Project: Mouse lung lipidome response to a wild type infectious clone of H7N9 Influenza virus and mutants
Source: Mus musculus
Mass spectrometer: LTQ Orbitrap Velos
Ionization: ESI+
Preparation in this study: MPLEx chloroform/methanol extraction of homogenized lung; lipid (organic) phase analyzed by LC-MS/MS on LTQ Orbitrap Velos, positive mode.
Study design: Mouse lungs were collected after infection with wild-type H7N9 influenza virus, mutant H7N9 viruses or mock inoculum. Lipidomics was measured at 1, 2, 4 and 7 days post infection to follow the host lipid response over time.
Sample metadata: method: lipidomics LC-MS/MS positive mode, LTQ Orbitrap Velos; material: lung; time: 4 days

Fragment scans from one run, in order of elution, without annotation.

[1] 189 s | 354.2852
{"mz_array": [103.0321,175.0849,309.2264,336.1337,337.1724],
 "intensity_array": [1.00,0.73,0.03,0.07,0.34]}

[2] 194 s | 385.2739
{"mz_array": [103.0680,104.0785,175.0846,176.0531,255.1092,329.1589,338.2870,340.1831,367.2325,368.0863],
 "intensity_array": [0.37,0.19,0.29,0.28,0.23,0.29,0.42,0.45,1.00,0.29]}

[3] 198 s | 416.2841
{"mz_array": [104.9923,128.9537,133.0858,169.9855,170.0195,184.8885,185.9594,186.9951,251.9887,334.1187],
 "intensity_array": [0.19,0.04,0.07,1.00,0.05,0.03,0.21,0.24,0.29,0.02]}

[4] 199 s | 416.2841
{"mz_array": [252.0087,252.9523,267.9882,268.9269,284.8817,333.9404,334.9149,353.3422,371.2486,399.1436],
 "intensity_array": [0.04,0.12,0.03,1.00,0.05,0.82,0.25,0.03,0.37,0.03]}

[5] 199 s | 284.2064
{"mz_array": [104.9923,120.9662,124.9994,128.9536,160.9760,186.9942,197.9901,202.9689,222.9691,252.1297],
 "intensity_array": [0.30,1.00,0.02,0.06,0.05,0.03,0.02,0.13,0.05,0.03]}

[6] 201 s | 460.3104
{"mz_array": [285.0656,296.1175,297.0537,298.2182,312.9594,362.9836,377.9446,378.9466,415.2709,443.2057],
 "intensity_array": [0.04,0.06,0.21,0.03,0.04,0.06,0.15,1.00,0.13,0.03]}

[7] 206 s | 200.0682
{"mz_array": [98.9614,113.9847,116.9718,131.9958,140.9944,157.9743,158.9784,175.9848,176.9885,200.0692],
 "intensity_array": [0.13,0.08,0.16,0.07,0.10,0.69,1.00,0.15,0.28,0.25]}

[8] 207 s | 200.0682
{"mz_array": [139.9517,140.9486,157.9124,158.9279,164.8868,182.0916,183.0753],
 "intensity_array": [0.16,0.68,0.31,1.00,0.02,0.03,0.04]}

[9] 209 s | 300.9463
{"mz_array": [136.9567,218.9442,240.9754,245.1548,256.1313,256.9651,259.9258,283.2129,284.1964,298.0952],
 "intensity_array": [0.21,0.82,0.44,0.16,0.18,0.29,1.00,0.88,0.60,0.30]}

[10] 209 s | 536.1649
{"mz_array": [149.0447,167.0551,221.0840,223.0635,281.0509,299.0614,326.9652,344.9757,359.0282,415.0365],
 "intensity_array": [0.71,0.13,0.14,0.08,0.84,1.00,0.11,0.34,0.13,0.19]}

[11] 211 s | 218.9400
{"mz_array": [121.0742,135.0254,136.9139,149.1201,158.9773,163.0333,177.0737,178.0371,187.0565,201.1571],
 "intensity_array": [0.16,0.09,0.20,0.08,0.67,0.10,0.11,1.00,0.07,0.22]}

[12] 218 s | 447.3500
{"mz_array": [85.0462,99.0335,141.0565,149.0258,289.0643,307.2000,342.9850,429.2681,430.0536,431.0961],
 "intensity_array": [0.15,0.17,0.64,0.05,0.91,0.30,0.04,0.11,0.04,1.00]}

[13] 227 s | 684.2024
{"mz_array": [149.0447,221.0835,225.0425,239.0943,281.0512,285.0096,299.0609,341.0176,355.0680,359.0281],
 "intensity_array": [0.59,0.42,0.48,0.18,0.18,0.38,0.23,0.68,0.33,1.00]}

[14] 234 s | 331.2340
{"mz_array": [185.0650,187.0865,199.0571,252.9297,254.9294,256.1213,274.1247,286.0417,287.1703,288.1820],
 "intensity_array": [1.00,0.09,0.24,0.17,0.11,0.14,0.19,0.07,0.10,0.08]}

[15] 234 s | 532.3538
{"mz_array": [153.9603,250.9640,291.1313,319.1069,342.6760,375.1718,423.7306,431.2343,487.2967,532.3597],
 "intensity_array": [0.02,0.02,0.02,0.04,0.02,1.00,0.02,0.72,0.28,0.05]}

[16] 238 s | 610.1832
{"mz_array": [149.0446,221.0841,222.0843,281.0507,285.0095,286.0099,299.0623,355.0692,356.0700,401.9840],
 "intensity_array": [0.19,0.28,0.15,0.14,0.28,0.19,0.15,0.68,1.00,0.16]}

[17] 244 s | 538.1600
{"mz_array": [149.0446,151.0415,281.0509,282.0508,283.0481,299.0612,300.0618,301.0585,346.9745,417.0340],
 "intensity_array": [1.00,0.27,0.77,0.32,0.81,0.92,0.41,1.00,0.35,0.90]}

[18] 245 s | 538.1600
{"mz_array": [280.9919,281.9847,282.9596,505.0452,521.0651],
 "intensity_array": [0.11,0.06,0.09,0.32,1.00]}

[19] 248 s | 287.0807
{"mz_array": [167.1306,177.1054,184.0836,227.0837,241.9562,243.0647,255.1149,259.1813,269.0997,270.3009],
 "intensity_array": [0.08,1.00,0.22,0.14,0.31,0.06,0.23,0.09,0.24,0.16]}

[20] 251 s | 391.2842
{"mz_array": [71.0939,113.0404,148.9288,166.9516,259.8599,261.0502,279.0890,373.1612],
 "intensity_array": [0.13,0.32,1.00,0.19,0.02,0.26,0.97,0.03]}

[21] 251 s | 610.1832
{"mz_array": [149.0447,221.0838,239.0944,281.0509,285.0092,299.0612,355.0693,400.9838,415.0360,418.9939],
 "intensity_array": [0.18,0.27,0.12,0.13,0.29,0.18,1.00,0.12,0.10,0.06]}

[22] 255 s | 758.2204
{"mz_array": [149.0448,221.0840,225.0430,281.0509,285.0096,299.0612,341.0174,344.9756,359.0270,415.0373],
 "intensity_array": [1.00,0.46,0.32,0.89,0.31,0.92,0.50,0.32,0.64,0.23]}

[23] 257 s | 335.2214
{"mz_array": [189.1112,233.0534,261.1144,265.2605,275.2485,277.1210,289.3230,299.2352,307.2066,317.1732],
 "intensity_array": [0.04,0.12,0.05,0.05,0.04,0.05,0.08,0.11,0.06,1.00]}

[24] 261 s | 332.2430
{"mz_array": [85.0488,145.0487,153.1167,255.0835,256.1971,273.3206,274.1732,288.1885,291.2808,315.1818],
 "intensity_array": [0.33,0.32,0.21,0.34,0.29,0.36,1.00,0.38,0.19,0.71]}

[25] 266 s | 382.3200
{"mz_array": [103.1014,175.1111,264.3163,301.2708,319.1136,322.2258,337.2003,338.2030,364.2826,365.2545],
 "intensity_array": [1.00,0.64,0.12,0.13,0.45,0.14,0.65,0.14,0.72,0.28]}

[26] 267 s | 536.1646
{"mz_array": [149.0447,167.0552,221.0840,223.0630,281.0509,299.0615,341.0178,344.9758,359.0281,415.0363],
 "intensity_array": [0.59,0.12,0.12,0.10,0.81,1.00,0.11,0.23,0.15,0.50]}

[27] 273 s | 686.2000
{"mz_array": [340.9623,342.9417,355.0408,356.9940,429.0335,430.0164,431.0342,447.1556,501.4560,623.3237],
 "intensity_array": [0.07,0.13,0.15,0.13,0.31,0.33,1.00,0.04,0.04,0.05]}

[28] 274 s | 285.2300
{"mz_array": [116.9681,143.1541,160.9767,185.1281,197.1280,201.1595,222.9682,228.1704,243.1743,285.2282],
 "intensity_array": [0.04,0.25,0.05,1.00,0.06,0.06,0.08,0.05,0.04,0.41]}

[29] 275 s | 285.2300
{"mz_array": [143.1603,185.0439,201.1436,226.9665,228.0550,240.0314,243.1818,253.2017,267.0584,268.1873],
 "intensity_array": [0.09,1.00,0.06,0.04,0.12,0.06,0.07,0.05,0.18,0.06]}

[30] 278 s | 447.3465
{"mz_array": [85.0818,99.0639,141.0742,149.0646,289.0537,307.1145,384.2369,402.2878,429.2752,431.0874],
 "intensity_array": [0.09,0.08,0.57,0.08,1.00,0.23,0.07,0.13,0.14,0.41]}

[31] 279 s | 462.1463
{"mz_array": [381.2327,399.2317,417.2592,445.1868,446.2778],
 "intensity_array": [0.05,0.12,0.09,1.00,0.03]}

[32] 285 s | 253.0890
{"mz_array": [137.0628,171.1508,177.0901,193.0724,195.0261,197.1960,210.9993,217.2191,235.1082,236.0510],
 "intensity_array": [0.08,0.04,0.06,0.06,0.19,0.04,0.18,0.36,1.00,0.06]}

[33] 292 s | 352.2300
{"mz_array": [97.0567,99.1274,101.0660,113.1003,271.2430,289.0567,307.1579,310.2421,334.3445,335.3092],
 "intensity_array": [0.06,0.05,0.07,0.07,0.06,0.38,1.00,0.04,0.30,0.16]}

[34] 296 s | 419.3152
{"mz_array": [111.1038,127.0550,148.8914,274.0216,275.0337,293.1125,360.0566,361.0250,387.1204,401.1297],
 "intensity_array": [0.05,0.60,0.13,0.06,1.00,0.35,0.06,0.06,0.07,0.15]}

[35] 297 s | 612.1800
{"mz_array": [149.0448,221.0836,239.0945,285.0092,287.0060,299.0607,355.0692,356.0695,357.0670,402.9797],
 "intensity_array": [0.28,0.35,0.16,0.31,0.26,0.18,0.84,0.45,1.00,0.16]}

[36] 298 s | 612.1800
{"mz_array": [223.0765,282.9888,355.0720,356.0493,357.0618,373.0444,427.2877,579.1202,594.2474,595.1710],
 "intensity_array": [0.05,0.05,0.59,0.44,1.00,0.04,0.05,0.11,0.06,0.07]}

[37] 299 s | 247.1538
{"mz_array": [143.0112,157.0268,159.0064,161.0219,171.0169,185.0220,187.0375,201.0162,203.0320,204.0371],
 "intensity_array": [0.03,0.15,0.05,0.03,0.06,0.04,0.03,0.35,1.00,0.04]}

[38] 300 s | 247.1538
{"mz_array": [120.9911,133.1101,147.1909,163.1242,187.0013,203.0085,204.0278,204.9848,206.0581,229.1465],
 "intensity_array": [0.07,0.08,0.09,0.11,0.05,1.00,0.11,0.12,0.20,0.55]}

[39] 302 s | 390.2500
{"mz_array": [113.1041,187.0573,207.1609,309.2575,327.2990,345.2129,346.3535,358.2742,372.2567,373.2977],
 "intensity_array": [0.05,0.04,0.04,0.08,0.25,0.39,0.05,0.05,1.00,0.18]}

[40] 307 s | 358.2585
{"mz_array": [137.1686,145.0099,155.1252,245.2437,246.2025,295.2561,299.1713,313.1501,340.2843,341.2193],
 "intensity_array": [0.42,0.19,0.61,0.15,0.29,0.44,0.67,1.00,0.18,0.26]}

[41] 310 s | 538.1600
{"mz_array": [149.0447,151.0414,281.0508,282.0507,283.0481,299.0612,300.0611,301.0585,346.9748,417.0339],
 "intensity_array": [1.00,0.25,0.69,0.27,0.67,0.72,0.29,0.83,0.39,0.28]}

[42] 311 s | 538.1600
{"mz_array": [281.0573,282.0620,283.0653,505.1402,520.3339,521.1605],
 "intensity_array": [0.07,0.04,0.12,0.31,0.09,1.00]}

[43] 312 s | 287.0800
{"mz_array": [135.1116,177.0186,205.0085,224.9527,227.0906,231.1715,242.1689,245.1400,269.2837,270.2044],
 "intensity_array": [0.05,1.00,0.05,0.06,0.08,0.06,0.18,0.10,0.18,0.23]}

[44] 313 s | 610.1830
{"mz_array": [149.0447,221.0840,239.0946,281.0511,285.0095,299.0616,355.0696,400.9848,415.0363,425.3253],
 "intensity_array": [0.14,0.27,0.11,0.17,0.27,0.19,1.00,0.12,0.10,0.08]}

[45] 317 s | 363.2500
{"mz_array": [149.0798,247.0251,265.1651,290.2992,300.2101,315.0432,318.2711,321.9399,345.2292,346.1912],
 "intensity_array": [0.23,1.00,0.26,0.05,0.07,0.05,0.11,0.07,0.33,0.08]}

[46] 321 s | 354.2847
{"mz_array": [103.0657,175.0521,266.9918,291.2493,297.1380,309.2494,318.3341,336.2749,337.1893,339.1539],
 "intensity_array": [1.00,0.70,0.06,0.03,0.02,0.19,0.02,0.14,0.39,0.03]}

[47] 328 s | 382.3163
{"mz_array": [103.0404,175.0385,250.1457,309.1067,319.1169,337.1973,338.2001,347.0744,364.2132,365.2018],
 "intensity_array": [1.00,0.43,0.11,0.06,0.09,0.38,0.05,0.05,0.28,0.10]}

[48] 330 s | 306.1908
{"mz_array": [187.1082,224.9804,243.2229,246.0604,248.1910,260.2656,261.0840,264.1867,288.1780,289.2111],
 "intensity_array": [0.22,0.21,0.42,0.21,0.28,0.28,0.80,0.19,1.00,0.53]}

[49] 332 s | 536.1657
{"mz_array": [149.0447,167.0552,221.0839,223.0630,281.0510,299.0616,341.0174,344.9760,359.0279,415.0363],
 "intensity_array": [0.59,0.11,0.13,0.09,0.88,1.00,0.11,0.23,0.15,0.48]}

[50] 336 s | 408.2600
{"mz_array": [99.0393,111.1157,278.1471,345.1007,345.9848,363.2405,364.3169,376.3826,390.1908,391.2135],
 "intensity_array": [0.09,0.08,0.08,0.45,0.08,1.00,0.07,0.07,0.37,0.30]}

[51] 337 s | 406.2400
{"mz_array": [123.0008,276.1224,285.2327,307.1970,325.2454,343.2782,361.2585,362.3487,388.3276,389.3355],
 "intensity_array": [0.20,0.66,0.20,0.71,0.53,0.88,0.63,0.18,1.00,0.52]}

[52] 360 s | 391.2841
{"mz_array": [71.0881,113.0737,148.9405,166.9616,260.2827,261.1170,279.1168,346.2012,373.2740,374.1588],
 "intensity_array": [0.14,0.36,0.94,0.23,0.03,0.22,1.00,0.02,0.08,0.02]}

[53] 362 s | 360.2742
{"mz_array": [85.0851,145.0663,163.1503,181.1637,199.1036,283.1096,297.1903,301.1282,315.1835,343.1501],
 "intensity_array": [0.29,0.47,0.10,0.21,0.12,0.50,0.14,1.00,0.28,0.09]}

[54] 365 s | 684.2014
{"mz_array": [149.0446,221.0837,225.0423,239.0940,281.0506,285.0094,299.0615,341.0177,355.0693,359.0281],
 "intensity_array": [0.56,0.43,0.36,0.15,0.14,0.31,0.16,0.72,0.32,1.00]}

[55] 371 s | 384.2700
{"mz_array": [85.1089,103.0516,163.1582,177.0768,187.0707,321.2251,325.2213,337.2911,339.0863,366.2087],
 "intensity_array": [0.33,0.40,0.95,0.23,0.47,0.23,0.33,0.42,1.00,0.54]}

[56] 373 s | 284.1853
{"mz_array": [166.1416,186.1758,223.0872,224.1583,239.1599,242.8800,248.2537,252.1422,266.2117,267.1683],
 "intensity_array": [0.07,0.05,0.06,0.09,1.00,0.09,0.11,0.11,0.47,0.29]}

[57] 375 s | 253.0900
{"mz_array": [121.1239,123.1305,183.2128,193.1807,195.0204,197.2157,207.1919,211.0831,217.2397,235.1662],
 "intensity_array": [0.05,0.06,0.06,0.10,0.15,0.13,0.17,0.23,0.21,1.00]}

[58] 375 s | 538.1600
{"mz_array": [149.0448,151.0412,281.0510,282.0514,283.0482,299.0616,300.0617,301.0586,346.9738,417.0349],
 "intensity_array": [0.91,0.19,0.68,0.36,0.87,0.80,0.37,1.00,0.33,0.78]}

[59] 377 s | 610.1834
{"mz_array": [149.0447,221.0839,239.0945,281.0510,285.0095,299.0614,355.0694,400.9842,415.0371,425.3265],
 "intensity_array": [0.16,0.30,0.14,0.16,0.31,0.19,1.00,0.11,0.10,0.09]}

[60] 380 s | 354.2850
{"mz_array": [103.0504,175.0467,175.8968,267.1176,291.2399,294.0998,309.2869,336.3038,337.2303],
 "intensity_array": [1.00,0.75,0.02,0.03,0.02,0.02,0.11,0.13,0.40]}

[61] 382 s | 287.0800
{"mz_array": [177.0387,205.0707,224.0753,227.0700,229.1028,242.1222,245.1385,255.1463,269.2162,270.2981],
 "intensity_array": [1.00,0.07,0.06,0.15,0.06,0.16,0.06,0.06,0.54,0.11]}

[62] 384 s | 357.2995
{"mz_array": [113.0941,115.0100,133.0109,226.9643,245.0824,312.0394,313.0402,325.1806,339.1746,340.2386],
 "intensity_array": [0.12,0.45,0.23,0.23,1.00,0.12,0.06,0.07,0.17,0.09]}

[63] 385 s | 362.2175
{"mz_array": [149.0206,247.0550,265.2615,300.0975,303.2515,305.0544,318.2272,327.1833,345.2256,346.2048],
 "intensity_array": [0.27,1.00,0.25,0.13,0.06,0.08,0.12,0.05,0.41,0.12]}

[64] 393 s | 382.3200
{"mz_array": [103.0117,175.0264,265.1310,301.3305,319.1603,337.1323,340.4011,347.0890,364.2534,365.3842],
 "intensity_array": [1.00,0.56,0.04,0.05,0.07,0.42,0.03,0.06,0.25,0.05]}

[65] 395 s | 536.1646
{"mz_array": [149.0448,167.0552,221.0841,223.0632,281.0510,299.0616,341.0181,344.9762,359.0283,415.0365],
 "intensity_array": [0.58,0.11,0.12,0.10,0.81,1.00,0.12,0.23,0.16,0.48]}

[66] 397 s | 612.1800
{"mz_array": [149.0446,221.0838,223.0801,281.0514,285.0092,287.0066,299.0621,355.0698,356.0700,357.0673],
 "intensity_array": [0.28,0.32,0.15,0.14,0.21,0.21,0.19,0.65,0.35,1.00]}

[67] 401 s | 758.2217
{"mz_array": [149.0447,184.0726,221.0841,225.0426,281.0504,285.0108,299.0612,341.0174,344.9756,359.0283],
 "intensity_array": [0.97,0.44,0.49,0.45,0.88,0.25,1.00,0.50,0.41,0.65]}

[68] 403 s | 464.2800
{"mz_array": [113.1020,334.2757,365.1903,383.2223,386.3151,390.4278,401.2234,419.3142,446.1434,447.2068],
 "intensity_array": [0.08,0.09,0.06,0.07,0.05,0.05,0.33,0.86,0.42,1.00]}

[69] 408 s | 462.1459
{"mz_array": [169.0752,267.0031,332.2627,381.1730,399.2208,402.2952,416.3115,417.3101,444.3654,445.1189],
 "intensity_array": [0.03,0.03,0.03,0.04,0.09,0.02,0.04,0.12,0.15,1.00]}

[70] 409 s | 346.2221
{"mz_array": [113.0312,165.1224,216.1707,272.3008,283.1932,301.0800,302.0510,304.2262,328.2123,329.2033],
 "intensity_array": [0.77,0.03,0.03,0.02,0.10,1.00,0.02,0.04,0.12,0.06]}

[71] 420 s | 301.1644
{"mz_array": [121.1005,210.0348,240.2317,259.2463,265.1960,277.7979,283.0786,283.2049,296.8094,299.1111],
 "intensity_array": [0.04,0.03,1.00,0.03,0.04,0.04,0.05,0.08,0.04,0.04]}

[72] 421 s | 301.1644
{"mz_array": [185.0427,240.2835,241.2453,255.1871,256.2157,257.0050,259.9396,269.1913,283.1257,284.1935],
 "intensity_array": [0.10,1.00,0.09,0.19,0.32,0.09,0.56,0.09,0.48,0.22]}

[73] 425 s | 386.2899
{"mz_array": [85.0484,109.0770,145.0777,165.1445,183.1503,323.2052,327.2749,341.0975,368.2615,369.2620],
 "intensity_array": [0.23,0.24,0.34,0.37,1.00,0.35,0.63,0.93,0.29,0.20]}

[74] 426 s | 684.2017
{"mz_array": [149.0448,221.0837,225.0426,239.0945,285.0091,299.0619,341.0174,355.0692,359.0280,429.0876],
 "intensity_array": [0.34,0.37,0.30,0.15,0.26,0.17,0.62,0.56,1.00,0.28]}

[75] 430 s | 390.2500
{"mz_array": [113.0423,153.0982,169.1303,276.9091,285.9043,327.1116,330.2836,345.2193,372.2152,373.1558],
 "intensity_array": [0.13,0.09,0.11,0.10,0.08,0.48,0.12,1.00,0.84,0.47]}

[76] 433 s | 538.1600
{"mz_array": [149.0447,151.0413,281.0509,282.0512,283.0480,299.0614,300.0612,301.0587,346.9742,417.0344],
 "intensity_array": [1.00,0.24,0.81,0.39,0.84,0.95,0.43,0.94,0.26,0.78]}

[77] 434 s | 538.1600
{"mz_array": [281.0310,282.0194,283.0163,475.1980,493.4277,504.1391,505.0952,520.1204,521.1245,521.8194],
 "intensity_array": [0.09,0.04,0.12,0.03,0.03,0.02,0.34,0.06,1.00,0.02]}

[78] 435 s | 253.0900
{"mz_array": [177.1617,179.1558,193.1437,195.0784,197.2016,211.0408,212.0195,217.1502,235.1269,236.0020],
 "intensity_array": [0.08,0.09,0.20,0.21,0.09,0.44,0.09,0.24,1.00,0.18]}

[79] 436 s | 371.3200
{"mz_array": [128.9317,146.9602,241.0380,259.1091,268.2095,326.2767,328.9583,353.1646,354.0811,355.0318],
 "intensity_array": [0.31,0.24,0.31,1.00,0.08,0.06,0.20,0.12,0.07,0.19]}

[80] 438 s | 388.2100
{"mz_array": [163.1106,182.9023,267.1835,325.2404,326.1850,328.2148,342.0889,343.1997,370.3898,371.3322],
 "intensity_array": [0.33,0.03,0.03,0.43,0.03,0.10,0.09,1.00,0.22,0.17]}

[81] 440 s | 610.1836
{"mz_array": [149.0448,221.0840,239.0947,281.0511,285.0095,299.0616,355.0695,400.9841,415.0369,425.3260],
 "intensity_array": [0.16,0.27,0.11,0.17,0.29,0.19,1.00,0.11,0.09,0.08]}

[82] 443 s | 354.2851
{"mz_array": [103.0390,175.0324,309.1708,319.2144,336.3179,337.2434],
 "intensity_array": [1.00,0.72,0.06,0.03,0.21,0.35]}

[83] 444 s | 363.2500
{"mz_array": [99.0837,149.0259,247.0638,265.2131,300.2816,305.3365,321.7587,327.2664,345.1241,346.1983],
 "intensity_array": [0.37,0.17,1.00,0.17,0.06,0.06,0.07,0.06,0.32,0.09]}

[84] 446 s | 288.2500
{"mz_array": [106.0863,177.0672,178.0708,227.2004,270.2428,288.2528],
 "intensity_array": [1.00,0.04,0.15,0.41,0.05,0.19]}

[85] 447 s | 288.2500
{"mz_array": [88.0975,106.0714,178.0602,227.1083,228.0732,243.0845,253.1472,270.2340,271.1525],
 "intensity_array": [0.11,1.00,0.05,0.28,0.05,0.06,0.02,0.10,0.11]}

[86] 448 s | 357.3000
{"mz_array": [113.1177,114.9753,132.9641,227.1467,245.1212,294.2077,311.0143,312.2910,339.2657,340.1515],
 "intensity_array": [0.15,0.53,0.23,0.21,1.00,0.17,0.10,0.27,0.32,0.09]}

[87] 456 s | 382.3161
{"mz_array": [103.0339,175.1604,301.2651,319.2769,322.2326,337.2563,340.9653,354.3705,364.2608,365.2954],
 "intensity_array": [1.00,0.46,0.06,0.09,0.05,0.32,0.03,0.03,0.23,0.10]}

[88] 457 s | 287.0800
{"mz_array": [176.9737,199.1573,205.0689,225.0585,227.0840,241.2106,242.1264,245.1078,269.0917,270.2046],
 "intensity_array": [1.00,0.08,0.06,0.07,0.17,0.07,0.07,0.12,0.38,0.19]}

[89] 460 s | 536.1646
{"mz_array": [149.0448,167.0553,221.0839,223.0632,281.0511,299.0616,341.0179,344.9759,359.0282,415.0365],
 "intensity_array": [0.57,0.12,0.14,0.10,0.83,1.00,0.12,0.23,0.15,0.44]}

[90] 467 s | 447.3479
{"mz_array": [118.0272,121.9681,149.0233,254.8743,325.8471,335.0438,361.0238,391.1068],
 "intensity_array": [0.07,0.06,0.44,0.06,0.05,0.10,0.08,1.00]}

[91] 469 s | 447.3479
{"mz_array": [85.0526,99.0438,141.0883,148.9510,289.0693,307.1626,391.1278,402.3936,429.2299,431.0793],
 "intensity_array": [0.17,0.13,0.57,0.07,1.00,0.33,0.30,0.09,0.14,0.44]}

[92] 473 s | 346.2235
{"mz_array": [99.0822,113.0874,165.2110,189.0677,211.8838,283.2597,286.1075,301.1651,328.1772,329.2161],
 "intensity_array": [0.17,0.26,0.16,0.23,0.19,0.68,0.23,1.00,0.42,0.38]}

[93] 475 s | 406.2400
{"mz_array": [113.1372,123.1592,243.2387,276.1666,325.3007,343.2224,361.1854,378.2910,388.2451,389.1351],
 "intensity_array": [0.14,0.17,0.13,0.62,0.24,1.00,0.63,0.20,0.80,0.52]}

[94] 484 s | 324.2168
{"mz_array": [225.1097,248.0167,264.1436,278.1546,279.1868,289.1132,297.0041,306.1461,307.2243,315.7655],
 "intensity_array": [0.03,0.03,0.03,0.05,1.00,0.05,0.02,0.40,0.18,0.02]}

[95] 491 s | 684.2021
{"mz_array": [149.0446,221.0839,225.0424,239.0945,281.0515,285.0094,299.0612,341.0174,355.0691,359.0282],
 "intensity_array": [0.50,0.39,0.44,0.19,0.16,0.41,0.19,0.64,0.28,1.00]}

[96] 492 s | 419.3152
{"mz_array": [91.0889,125.0461,135.9603,149.0231,180.2197,189.0309,245.0932,301.1566,321.1800,414.8306],
 "intensity_array": [0.06,0.05,0.06,0.55,0.07,0.23,1.00,0.14,0.06,0.05]}

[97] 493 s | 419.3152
{"mz_array": [127.0603,148.9671,245.1577,275.0143,293.1601,301.1621,356.3896,374.4428,401.1306,402.2966],
 "intensity_array": [0.81,0.11,0.14,1.00,0.47,0.46,0.16,0.17,0.31,0.14]}

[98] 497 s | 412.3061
{"mz_array": [191.0981,209.1119,215.2322,233.2076,335.2490,349.2684,353.2972,367.2297,394.2257,395.2469],
 "intensity_array": [0.46,0.23,0.16,0.19,0.18,0.25,0.45,1.00,0.32,0.23]}

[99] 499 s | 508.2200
{"mz_array": [122.0444,421.3203,427.2805,445.3607,462.3497,463.2689,465.1741,466.7987,490.3646,491.3196],
 "intensity_array": [0.04,0.17,0.04,0.08,0.03,1.00,0.04,0.03,0.20,0.07]}

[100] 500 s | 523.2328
{"mz_array": [309.3679,383.3436,460.3630,463.1629,465.2404,478.0901,479.1769,504.4223,505.2917,506.2520],
 "intensity_array": [0.18,0.14,0.17,0.38,0.51,0.65,0.26,0.60,1.00,0.40]}

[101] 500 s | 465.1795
{"mz_array": [117.0099,175.0151,181.0257,213.0519,321.0282,331.1302,369.1826,377.0909,387.1935,433.1533],
 "intensity_array": [0.17,0.13,0.11,0.08,0.09,1.00,0.09,0.35,0.20,0.42]}

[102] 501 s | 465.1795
{"mz_array": [259.0093,387.1719,408.1618,409.1007,420.3587,433.1084,434.1385,446.3056,447.3552,448.1701],
 "intensity_array": [0.08,0.55,0.04,0.38,0.06,1.00,0.09,0.32,0.28,0.10]}

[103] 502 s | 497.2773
{"mz_array": [111.0128,419.3698,434.4443,440.1386,441.2101,451.7564,452.4894,465.2877,479.2647,480.2444],
 "intensity_array": [1.00,0.21,0.22,0.36,0.63,0.15,0.15,0.22,0.46,0.17]}

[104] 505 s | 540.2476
{"mz_array": [179.0467,181.0260,195.0419,209.0575,283.1097,313.1202,369.1830,383.0672,439.1283,495.1907],
 "intensity_array": [0.03,0.05,0.05,0.02,0.06,0.16,0.35,0.02,0.63,1.00]}

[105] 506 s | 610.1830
{"mz_array": [149.0448,221.0841,239.0947,281.0509,285.0096,299.0618,355.0696,400.9843,415.0369,418.9947],
 "intensity_array": [0.15,0.27,0.13,0.15,0.28,0.19,1.00,0.12,0.09,0.07]}

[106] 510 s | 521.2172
{"mz_array": [184.0562,211.1052,458.1466,461.2004,475.9710,485.9475,502.5747,503.4183,504.3924,505.2074],
 "intensity_array": [0.13,0.13,0.18,0.22,0.18,0.16,0.30,1.00,0.22,0.15]}

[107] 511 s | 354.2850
{"mz_array": [103.0654,175.0878,266.9933,309.1471,319.2397,336.3260,337.1938],
 "intensity_array": [1.00,0.75,0.02,0.07,0.02,0.12,0.36]}

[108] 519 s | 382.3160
{"mz_array": [103.0351,174.9922,301.2361,319.1151,336.2449,337.2216,338.0610,347.3093,364.1172,365.2788],
 "intensity_array": [1.00,0.58,0.04,0.08,0.03,0.32,0.05,0.03,0.22,0.07]}

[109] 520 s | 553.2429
{"mz_array": [194.9601,372.3697,433.2489,455.4426,490.3193,493.5193,495.3011,508.3677,535.3093,537.2735],
 "intensity_array": [0.09,0.08,0.10,0.08,0.23,0.24,1.00,0.28,0.33,0.11]}

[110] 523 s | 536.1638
{"mz_array": [149.0448,167.0553,221.0840,223.0632,281.0510,299.0616,341.0177,344.9760,359.0288,415.0363],
 "intensity_array": [0.59,0.11,0.12,0.11,0.86,1.00,0.12,0.23,0.17,0.48]}

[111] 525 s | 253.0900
{"mz_array": [123.1132,127.1069,151.1211,193.0425,195.0825,197.1699,207.1848,211.0161,217.2139,235.1646],
 "intensity_array": [0.06,0.05,0.05,0.08,0.23,0.15,0.11,0.50,0.24,1.00]}

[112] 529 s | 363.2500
{"mz_array": [99.0622,148.9357,247.1485,265.1660,300.3609,303.1865,317.8853,321.1485,345.2878,345.9593],
 "intensity_array": [0.39,0.18,1.00,0.28,0.05,0.09,0.12,0.05,0.25,0.06]}

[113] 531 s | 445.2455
{"mz_array": [135.1172,341.1609,342.0440,355.2896,365.1977,383.2992,401.1963,428.0870,429.3874,430.0963],
 "intensity_array": [0.04,0.08,0.06,0.06,0.04,0.21,0.24,0.12,0.18,1.00]}

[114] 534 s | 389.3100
{"mz_array": [85.0402,144.9430,210.2591,312.2259,329.1497,330.1522,332.1559,333.0760,344.0554,371.1509],
 "intensity_array": [0.12,0.18,0.09,0.18,0.09,0.42,0.20,1.00,0.22,0.11]}

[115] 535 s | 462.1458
{"mz_array": [341.1841,381.0694,399.2788,405.0968,406.1699,407.1178,417.3132,443.6781,444.5315,445.1453],
 "intensity_array": [0.03,0.02,0.11,0.03,0.06,0.15,0.11,0.03,0.08,1.00]}

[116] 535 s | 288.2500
{"mz_array": [106.0863,177.0673,178.0706,227.2003,270.2426,288.2526],
 "intensity_array": [1.00,0.04,0.14,0.39,0.04,0.19]}

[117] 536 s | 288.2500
{"mz_array": [106.0130,136.9924,178.2049,225.1414,227.1796,228.0843,229.0619,243.1412,270.1809,271.1692],
 "intensity_array": [1.00,0.03,0.04,0.05,0.39,0.04,0.02,0.04,0.19,0.17]}

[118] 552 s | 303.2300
{"mz_array": [183.1866,189.1561,201.0936,203.1962,233.2468,243.1803,257.1695,267.2020,285.1739,286.1251],
 "intensity_array": [0.05,0.04,0.11,0.04,0.05,0.06,0.10,0.35,1.00,0.06]}
